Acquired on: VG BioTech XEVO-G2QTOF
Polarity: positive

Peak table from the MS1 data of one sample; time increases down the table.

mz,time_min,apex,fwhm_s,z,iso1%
727.242,2.79,3.7e2,1,-,-
762.098,2.79,4.9e2,1,-,-
158.004,2.79,3.6e2,2,-,-
487.122,2.80,5.4e2,2,-,-
721.171,2.80,3.7e2,3,-,-
914.275,2.80,7.4e2,1,1,21
911.272,2.80,7.0e2,1,1,31
146.060,2.80,6.7e2,2,-,-
516.126,2.80,5.7e2,3,-,-
913.292,2.80,1.0e3,2,-,-
345.138,2.80,4.0e2,1,-,-
725.189,2.81,6.3e2,2,-,-
914.292,2.81,5.2e2,2,-,-
911.286,2.81,3.7e2,1,-,-
413.136,2.81,4.1e2,1,-,-
808.107,2.81,3.8e2,2,-,-
281.099,2.81,4.8e2,1,-,-
726.202,2.82,4.3e2,2,-,-
202.952,2.82,3.6e2,1,-,-
141.959,2.82,7.5e2,5,-,-
801.131,2.82,3.7e2,2,-,-
413.141,2.82,5.8e2,3,-,-
913.283,2.82,9.1e2,2,-,-
341.065,2.82,4.6e2,1,-,-
158.004,2.82,3.8e2,0,-,-
661.184,2.82,3.6e2,1,-,-
762.108,2.83,6.5e2,1,-,-
711.222,2.83,4.7e2,1,-,-
803.134,2.83,6.7e2,2,-,-
281.100,2.83,4.2e2,1,-,-
157.999,2.83,3.9e2,1,-,-
723.196,2.83,3.9e2,1,-,-
327.109,2.83,4.4e2,2,-,-
513.100,2.84,5.8e2,3,-,-
137.059,2.84,7.2e2,2,-,-
726.233,2.84,6.5e2,2,-,-
658.152,2.84,4.6e2,2,-,-
157.048,2.84,4.0e2,2,-,-
344.114,2.84,3.7e2,1,-,-
693.191,2.84,6.6e2,1,-,-
190.086,2.84,5.4e2,3,-,-
734.635,2.84,3.9e2,2,-,-
337.092,2.85,7.6e2,2,-,-
763.119,2.85,4.5e2,1,-,-
724.209,2.85,3.8e2,1,-,-
736.652,2.85,6.7e2,1,-,-
660.173,2.85,6.5e2,2,-,-
353.088,2.85,5.4e2,3,-,-
1416.372,2.85,6.7e2,1,-,-
659.162,2.85,5.6e2,2,-,-
601.088,2.85,4.2e2,1,-,-
245.079,2.85,3.6e2,1,-,-
313.071,2.85,4.4e2,1,-,-
661.176,2.86,4.2e2,2,-,-
735.141,2.86,7.7e2,2,-,-
341.058,2.86,4.9e2,1,-,-
736.668,2.86,4.7e2,1,-,-
748.170,2.86,4.2e2,1,-,-
1088.727,2.86,3.7e2,1,-,-
737.159,2.86,5.4e2,1,-,-
1416.341,2.86,6.0e2,1,-,-
531.117,2.86,5.0e2,2,-,-
736.642,2.86,4.0e2,1,-,-
341.092,2.86,5.7e2,1,-,-
725.180,2.86,4.9e2,1,-,-
1413.376,2.86,4.8e2,1,-,-
726.216,2.87,8.5e2,1,-,-
499.136,2.87,5.2e2,1,-,-
190.084,2.87,4.5e2,1,-,-
311.076,2.87,4.3e2,4,-,-
723.174,2.87,6.9e2,3,-,-
1090.258,2.87,4.8e2,3,2,92
141.960,2.87,4.5e2,1,-,-
1416.389,2.87,1.0e3,1,-,-
721.171,2.87,4.4e2,2,-,-
164.040,2.87,4.0e2,3,-,-
747.150,2.87,7.0e2,1,-,-
1419.391,2.87,6.6e2,2,-,-
1089.242,2.87,6.2e2,1,2,115
1414.349,2.87,6.1e2,2,-,-
660.166,2.87,6.1e2,4,-,-
356.106,2.87,4.8e2,1,1,32
344.113,2.87,3.9e2,3,-,-
1087.715,2.87,4.1e2,1,-,-
313.079,2.87,3.9e2,1,-,-
469.113,2.87,1.1e3,3,-,-
499.122,2.87,7.6e2,5,1,41
725.199,2.87,4.8e2,2,-,-
659.171,2.87,4.3e2,1,-,-
689.171,2.88,5.6e2,2,-,-
1413.332,2.88,5.0e2,1,1,70
734.137,2.88,4.5e2,2,2,125
735.653,2.88,9.8e2,5,2,134
488.128,2.88,6.6e2,3,-,-
337.089,2.88,6.2e2,3,-,-
737.167,2.88,3.6e2,2,-,-
726.210,2.88,6.0e2,3,-,-
124.076,2.88,4.6e2,2,-,-
177.054,2.88,6.5e2,3,1,18
382.061,2.88,6.0e2,2,-,-
594.253,2.88,4.8e2,1,-,-
1088.234,2.88,4.4e2,2,2,100
513.095,2.88,4.2e2,1,-,-
745.137,2.88,3.9e2,3,-,-
950.325,2.88,3.7e2,2,-,-
518.142,2.88,6.0e2,2,1,24
712.201,2.88,5.4e2,3,1,26
182.984,2.88,3.8e2,1,-,-
1413.352,2.89,8.5e2,4,-,-
723.186,2.89,7.1e2,1,-,-
313.072,2.89,5.4e2,1,-,-
735.638,2.89,5.3e2,1,1,43
724.201,2.89,4.5e2,2,-,-
1442.836,2.89,3.8e2,3,2,90
689.164,2.89,6.1e2,2,1,36
736.660,2.89,6.0e2,2,1,26
660.175,2.89,5.4e2,2,1,59
1416.409,2.89,5.4e2,2,-,-
594.262,2.89,4.6e2,1,-,-
131.048,2.89,4.5e2,2,-,-
283.176,2.89,4.3e2,1,-,-
734.149,2.89,4.9e2,2,-,-
158.002,2.89,4.3e2,2,-,-
950.311,2.89,4.0e2,1,-,-
735.152,2.89,8.0e2,4,-,-
726.233,2.89,6.0e2,2,-,-
110.019,2.90,6.8e2,13,-,-
1090.227,2.90,4.3e2,1,1,47
1089.243,2.90,4.2e2,3,-,-
533.127,2.90,3.9e2,2,-,-
747.141,2.90,5.2e2,1,-,-
174.092,2.90,3.7e2,1,-,-
190.085,2.90,6.5e2,3,-,-
266.158,2.90,1.1e3,1,1,23
1414.345,2.90,5.6e2,2,-,-
448.111,2.90,4.1e2,2,-,-
1419.395,2.90,4.4e2,1,-,-
1417.412,2.91,7.2e2,1,-,-
594.250,2.91,6.8e2,1,-,-
188.069,2.91,4.2e2,1,-,-
747.153,2.91,5.8e2,2,-,-
488.123,2.91,5.1e2,3,-,-
694.203,2.91,5.0e2,1,-,-
531.112,2.91,7.1e2,3,-,-
658.151,2.91,4.4e2,1,-,-
735.139,2.91,4.5e2,1,-,-
629.168,2.92,1.0e3,0,-,-
659.163,2.92,5.6e2,3,-,-
402.569,2.92,4.8e2,1,-,-
339.052,2.92,6.7e2,1,-,-
313.070,2.92,4.9e2,2,-,-
382.054,2.92,4.1e2,1,-,-
169.976,2.92,3.7e2,2,-,-
513.101,2.92,7.2e2,2,-,-
202.951,2.92,3.9e2,2,-,-
723.170,2.92,4.9e2,2,-,-
721.158,2.93,5.0e2,1,-,-
693.192,2.94,7.9e2,1,-,-
158.000,2.94,3.9e2,2,-,-
296.057,2.94,3.6e2,1,-,-
774.219,2.94,8.5e2,1,-,-
303.048,2.94,5.0e2,3,-,-
711.216,2.95,5.2e2,1,-,-
721.161,2.95,4.1e2,2,-,-
139.037,2.95,4.0e2,1,-,-
721.174,2.95,4.9e2,2,-,-
354.089,2.95,3.7e2,1,-,-
165.090,2.95,3.7e2,2,-,-
305.064,2.95,6.1e2,3,-,-
630.175,2.95,4.0e2,1,-,-
774.206,2.96,4.1e2,2,1,74
516.119,2.96,7.0e2,3,-,-
774.232,2.96,5.1e2,1,-,-
327.117,2.96,4.6e2,1,-,-
356.104,2.96,8.0e2,2,-,-
291.086,2.96,4.6e2,2,-,-
128.948,2.96,4.2e2,1,-,-
467.117,2.96,4.8e2,1,-,-
157.050,2.96,4.4e2,1,-,-
387.153,2.97,1.1e3,3,-,-
595.172,2.97,8.6e2,1,1,28
135.043,2.97,6.6e2,2,-,-
139.038,2.97,6.2e2,2,-,-
339.056,2.97,3.8e2,1,-,-
393.059,2.97,3.6e2,2,-,-
449.038,2.97,4.9e2,1,1,33
202.951,2.97,4.3e2,2,-,-
723.178,2.97,7.0e2,3,-,-
209.044,2.97,5.6e2,2,-,-
370.110,2.97,4.0e2,2,-,-
179.033,2.97,1.0e3,3,-,-
157.049,2.97,6.6e2,2,-,-
319.079,2.97,6.0e2,2,-,-
596.160,2.97,4.3e2,0,-,-
158.000,2.97,3.7e2,2,-,-
111.044,2.97,3.6e2,3,-,-
467.112,2.97,3.9e2,1,-,-
129.054,2.97,3.7e2,3,-,-
327.104,2.98,6.2e2,2,-,-
158.003,2.98,3.7e2,3,-,-
151.038,2.98,3.6e2,1,-,-
354.092,2.98,8.1e2,3,-,-
339.045,2.98,3.6e2,1,-,-
127.075,2.98,3.6e2,3,-,-
370.088,2.98,4.0e2,1,-,-
141.958,2.98,5.4e2,1,-,-
596.169,2.98,5.3e2,1,-,-
708.201,2.98,5.2e2,1,-,-
396.128,2.98,4.4e2,1,-,-
447.111,2.98,5.0e2,1,-,-
341.138,2.98,4.3e2,2,-,-
128.950,2.99,6.0e2,5,-,-
706.153,2.99,5.4e2,1,-,-
723.201,2.99,3.6e2,1,-,-
182.984,2.99,5.5e2,3,-,-
628.142,2.99,6.4e2,1,-,-
111.020,2.99,4.0e2,2,-,-
723.166,2.99,3.8e2,1,-,-
594.264,2.99,3.7e2,1,-,-
199.084,2.99,3.6e2,1,-,-
594.240,2.99,3.9e2,1,-,-
531.117,2.99,3.8e2,1,-,-
711.201,2.99,5.1e2,1,1,28
594.256,2.99,6.0e2,2,-,-
113.963,3.00,3.6e2,1,-,-
660.165,3.00,3.7e2,2,-,-
516.113,3.00,5.2e2,1,-,-
171.993,3.00,3.6e2,2,-,-
517.137,3.01,1.0e3,1,-,-
723.176,3.01,4.7e2,1,-,-
169.977,3.01,4.5e2,4,-,-
202.952,3.01,4.1e2,2,-,-
705.151,3.01,9.0e2,1,-,-
711.211,3.01,3.7e2,1,1,30
487.113,3.01,4.6e2,1,-,-
516.125,3.02,4.4e2,1,-,-
186.955,3.02,5.0e2,3,-,-
130.966,3.02,7.0e2,7,-,-
236.076,3.02,6.5e2,3,-,-
443.228,3.02,4.1e2,1,-,-
516.116,3.03,4.0e2,1,-,-
237.073,3.03,3.8e2,2,-,-
171.992,3.03,4.0e2,1,-,-
723.176,3.03,3.7e2,1,-,-
706.174,3.03,5.2e2,2,-,-
141.956,3.03,4.4e2,1,-,-
225.145,3.03,3.8e2,2,-,-
692.200,3.03,3.6e2,1,-,-
595.164,3.03,4.9e2,1,-,-
487.127,3.04,4.3e2,1,-,-
443.223,3.04,6.6e2,1,-,-
449.035,3.04,3.8e2,1,-,-
498.000,3.04,3.8e2,1,-,-
408.013,3.04,3.6e2,1,-,-
515.109,3.04,6.9e2,1,-,-
270.005,3.04,5.2e2,1,-,-
736.141,3.04,4.0e2,1,-,-
454.024,3.04,4.7e2,1,-,-
318.154,3.04,4.1e2,1,-,-
149.074,3.05,5.0e2,3,-,-
601.091,3.05,4.9e2,1,-,-
461.224,3.05,3.8e2,1,-,-
601.081,3.05,6.5e2,2,-,-
558.103,3.05,4.9e2,1,-,-
1116.170,3.05,4.9e2,1,-,-
1063.297,3.05,5.5e2,1,-,-
543.631,3.05,3.6e2,1,-,-
762.114,3.05,8.1e2,5,-,-
377.082,3.05,3.9e2,1,-,-
191.070,3.05,7.4e2,2,-,-
395.059,3.05,5.1e2,1,-,-
131.049,3.06,4.3e2,2,-,-
561.614,3.06,4.1e2,1,2,45
728.676,3.06,5.3e2,1,-,-
735.155,3.06,5.1e2,1,2,88
912.204,3.06,4.1e2,1,2,75
764.119,3.06,4.8e2,1,-,-
1090.749,3.06,4.2e2,1,-,-
517.123,3.06,6.1e2,1,-,-
762.103,3.06,5.3e2,1,-,-
517.136,3.07,5.4e2,1,-,-
1415.356,3.07,3.9e2,1,-,-
499.120,3.07,1.1e3,1,-,-
735.146,3.07,6.5e2,1,2,62
543.128,3.07,4.3e2,1,-,-
1061.269,3.07,3.7e2,2,-,-
394.060,3.07,8.9e2,2,-,-
353.188,3.07,4.1e2,1,-,-
516.120,3.07,6.0e2,3,-,-
173.131,3.07,4.3e2,2,-,-
912.691,3.07,4.0e2,1,-,-
323.054,3.08,7.8e2,3,-,-
358.111,3.08,7.0e2,1,-,-
1063.281,3.08,5.6e2,3,-,-
191.144,3.08,5.6e2,2,1,15
1061.259,3.08,4.8e2,1,-,-
735.151,3.08,6.9e2,2,2,76
1413.330,3.08,4.6e2,2,-,-
1116.229,3.08,5.3e2,1,-,-
1090.249,3.09,4.0e2,2,-,-
1061.277,3.09,4.3e2,1,-,-
394.066,3.09,6.5e2,1,-,-
764.119,3.09,5.3e2,2,-,-
191.141,3.09,5.0e2,2,-,-
1118.214,3.09,9.8e2,3,1,35
354.092,3.09,9.6e2,2,-,-
1115.194,3.09,6.5e2,1,-,-
395.065,3.09,5.0e2,2,-,-
912.700,3.09,4.2e2,2,-,-
182.053,3.09,3.6e2,1,-,-
358.108,3.09,6.5e2,1,-,-
762.102,3.09,5.3e2,1,-,-
1061.293,3.09,3.7e2,3,-,-
578.254,3.09,3.7e2,1,-,-
401.160,3.10,5.5e2,1,-,-
601.096,3.10,5.2e2,1,-,-
1115.181,3.10,4.1e2,2,-,-
543.136,3.10,6.5e2,4,-,-
737.158,3.10,9.4e2,4,-,-
735.657,3.10,4.1e2,1,-,-
561.112,3.11,9.4e2,5,2,47
179.033,3.11,9.3e2,6,-,-
708.181,3.11,8.3e2,1,-,-
135.043,3.11,7.3e2,4,-,-
327.198,3.11,3.7e2,2,-,-
401.164,3.11,7.9e2,2,-,-
1115.203,3.11,6.0e2,3,-,-
1063.301,3.11,4.4e2,1,-,-
1115.221,3.11,4.0e2,1,-,-
731.186,3.11,3.8e2,1,-,-
163.008,3.11,4.4e2,1,-,-
728.171,3.11,6.7e2,7,-,-
914.199,3.11,5.5e2,1,-,-
1090.248,3.11,3.6e2,1,-,-
175.150,3.11,5.8e2,1,-,-
914.215,3.11,5.1e2,3,-,-
561.105,3.12,7.2e2,1,-,-
558.619,3.12,4.1e2,2,-,-
762.109,3.12,8.9e2,2,-,-
395.056,3.12,4.8e2,4,-,-
153.088,3.12,7.2e2,2,-,-
551.123,3.12,6.6e2,3,2,36
270.007,3.12,6.0e2,3,-,-
371.101,3.12,4.5e2,2,-,-
157.049,3.12,3.9e2,6,-,-
378.213,3.13,8.3e2,3,-,-
153.092,3.13,7.0e2,3,-,-
558.603,3.13,5.7e2,2,-,-
1118.205,3.13,4.3e2,2,-,-
601.083,3.13,8.2e2,4,-,-
461.228,3.15,6.1e2,3,-,-
597.192,3.15,5.5e2,4,-,-
498.011,3.15,5.1e2,4,-,-
705.163,3.15,5.0e2,3,-,-
578.261,3.15,6.5e2,4,-,-
517.142,3.15,5.6e2,2,-,-
365.058,3.15,4.2e2,2,-,-
601.096,3.15,4.1e2,1,-,-
757.226,3.15,3.8e2,2,-,-
454.021,3.16,4.2e2,4,-,-
597.176,3.16,5.5e2,1,-,-
691.193,3.16,4.7e2,3,-,-
221.103,3.16,3.7e2,1,-,-
288.014,3.16,4.0e2,2,-,-
221.118,3.16,5.7e2,3,-,-
710.202,3.16,7.4e2,3,-,-
517.128,3.16,5.8e2,3,-,-
693.213,3.16,4.5e2,3,-,-
535.152,3.16,4.4e2,1,-,-
693.204,3.17,5.9e2,2,-,-
710.192,3.17,6.6e2,1,-,-
691.180,3.17,3.8e2,3,-,-
708.189,3.17,4.9e2,3,-,-
133.066,3.17,4.3e2,1,-,-
344.137,3.17,4.8e2,0,-,-
559.113,3.17,9.2e2,1,-,-
288.021,3.17,4.9e2,0,-,-
357.104,3.18,4.9e2,1,-,-
578.264,3.18,4.5e2,2,-,-
693.185,3.18,3.7e2,2,-,-
607.152,3.18,4.1e2,0,-,-
344.129,3.18,3.6e2,1,-,-
443.215,3.18,4.2e2,1,1,47
325.071,3.18,1.0e3,3,1,30
535.145,3.18,1.0e3,3,-,-
517.133,3.19,6.5e2,2,-,-
337.085,3.19,4.5e2,1,-,-
708.194,3.19,4.9e2,1,-,-
611.161,3.19,7.2e2,1,-,-
343.082,3.19,6.6e2,3,-,-
270.006,3.19,4.3e2,1,-,-
127.075,3.19,3.8e2,1,-,-
354.094,3.20,9.7e2,3,-,-
110.020,3.20,6.5e2,7,-,-
710.203,3.20,9.0e2,4,1,23
454.018,3.20,3.6e2,1,-,-
443.215,3.20,5.8e2,1,-,-
179.036,3.20,5.3e2,1,-,-
181.050,3.20,7.0e2,2,-,-
641.159,3.20,6.8e2,1,-,-
